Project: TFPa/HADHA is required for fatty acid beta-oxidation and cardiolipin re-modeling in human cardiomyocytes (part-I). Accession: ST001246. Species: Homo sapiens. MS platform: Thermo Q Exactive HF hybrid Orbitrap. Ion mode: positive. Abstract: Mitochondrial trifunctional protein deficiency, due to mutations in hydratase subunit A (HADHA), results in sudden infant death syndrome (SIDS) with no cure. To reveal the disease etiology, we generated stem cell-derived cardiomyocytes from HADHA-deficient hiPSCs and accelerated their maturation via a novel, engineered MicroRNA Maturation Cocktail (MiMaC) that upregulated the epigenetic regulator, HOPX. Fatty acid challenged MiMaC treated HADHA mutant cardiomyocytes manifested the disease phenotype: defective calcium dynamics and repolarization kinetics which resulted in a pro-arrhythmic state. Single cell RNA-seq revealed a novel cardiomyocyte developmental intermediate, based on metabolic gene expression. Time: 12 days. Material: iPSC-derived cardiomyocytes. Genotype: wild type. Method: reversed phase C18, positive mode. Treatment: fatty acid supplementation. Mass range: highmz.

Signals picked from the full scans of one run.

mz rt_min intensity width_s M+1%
1897.173 4.63 3.5e5 2 -
1897.509 4.63 2.9e5 2 -
1497.125 4.63 2.6e5 4 -
1871.891 4.63 2.1e5 4 -
1450.122 4.63 2.0e5 3 -
1443.099 4.63 1.7e5 4 -
1799.392 4.63 1.7e5 3 131
1793.895 4.63 1.7e5 4 110
1441.608 4.63 1.6e5 4 263
1812.892 4.63 1.4e5 4 141
1405.143 4.63 7.1e4 2 -
1590.138 4.64 3.8e5 4 100
1459.598 4.64 3.7e5 4 60
1809.892 4.64 3.2e5 4 133
1809.396 4.64 3.2e5 4 133
1424.153 4.64 2.2e5 3 -
1452.609 4.64 1.9e5 3 -
1848.385 4.64 1.8e5 3 47
1662.650 4.64 1.6e5 3 186
1683.308 4.64 1.2e5 3 -
1612.114 4.65 3.8e5 3 103
1493.125 4.65 3.5e5 3 100
1493.593 4.65 2.5e5 5 55
1516.104 4.65 2.5e5 3 -
1452.107 4.65 2.4e5 5 -
1822.384 4.65 2.3e5 2 -
1822.891 4.65 2.1e5 3 -
1487.588 4.65 1.9e5 2 82
1520.097 4.65 1.9e5 3 102
1477.605 4.65 1.8e5 5 -
1845.385 4.65 1.8e5 4 64
1872.400 4.65 1.7e5 3 -
1468.617 4.65 1.6e5 3 -
1833.381 4.65 1.6e5 4 93
1833.882 4.65 1.5e5 3 89
1845.886 4.65 1.5e5 2 44
1848.892 4.65 1.4e5 6 -
1843.378 4.65 1.3e5 3 -
1536.580 4.65 1.0e5 2 -
1681.972 4.65 1.0e5 3 -
1829.894 4.65 9.9e4 2 -
1531.613 4.65 2.6e5 2 173
1482.602 4.65 1.8e5 3 88
1506.108 4.65 1.7e5 2 -
1883.892 4.65 1.5e5 3 -
1486.588 4.65 1.3e5 4 -
1490.595 4.65 1.1e5 2 -
1497.597 4.65 9.4e4 2 -
1634.097 4.66 2.4e5 2 116
1586.098 4.66 1.8e5 2 50
1547.109 4.66 1.2e5 2 -
1522.581 4.66 1.1e5 2 -
1563.105 4.66 8.6e4 7 -
1881.873 4.66 8.3e4 2 120
1929.841 4.66 7.1e4 4 81
1862.882 4.66 6.7e4 2 -
1889.860 4.66 6.6e4 2 -
1920.845 4.66 6.6e4 4 -
1869.879 4.66 6.2e4 5 126
1924.841 4.66 5.3e4 2 -
1849.873 4.66 4.8e4 3 178
1511.149 4.67 3.4e5 5 -
1531.116 4.67 3.3e5 2 136
1587.175 4.67 2.7e5 2 107
1558.062 4.67 2.7e5 2 122
1526.111 4.67 2.3e5 2 76
1524.089 4.67 2.1e5 3 -
1549.090 4.67 1.4e5 2 -
1553.067 4.67 1.4e5 4 85
1466.091 4.67 1.3e5 4 -
1608.074 4.67 1.2e5 2 95
1565.130 4.67 1.0e5 2 -
1866.875 4.67 7.4e4 3 90
1524.579 4.67 7.3e4 4 -
1505.573 4.67 6.5e4 2 -
1578.555 4.67 6.1e4 4 -
1887.860 4.67 6.0e4 3 -
1603.071 4.67 6.0e4 8 -
1547.571 4.67 5.5e4 2 290
1874.865 4.67 5.3e4 3 103
1879.870 4.67 5.3e4 3 -
1515.590 4.67 4.9e4 2 123
1938.846 4.67 4.7e4 3 -
1893.868 4.67 4.4e4 2 141
1980.820 4.67 4.3e4 3 -
1611.027 4.68 8.5e4 2 -
1598.047 4.68 6.8e4 5 -
1890.840 4.68 4.9e4 2 -
1478.079 4.68 8.7e4 1 90
1295.785 4.68 7.5e4 3 87
1561.020 4.69 1.9e5 2 80
1525.043 4.69 1.6e5 3 91
1510.078 4.70 4.0e5 3 80
1534.081 4.70 3.6e5 2 94
1539.027 4.70 1.4e5 2 139
1539.546 4.70 6.9e4 2 289
1462.560 4.70 6.5e4 1 -
1574.030 4.70 6.2e4 3 -
1461.054 4.70 5.4e4 4 132
1891.827 4.70 4.8e4 1 -
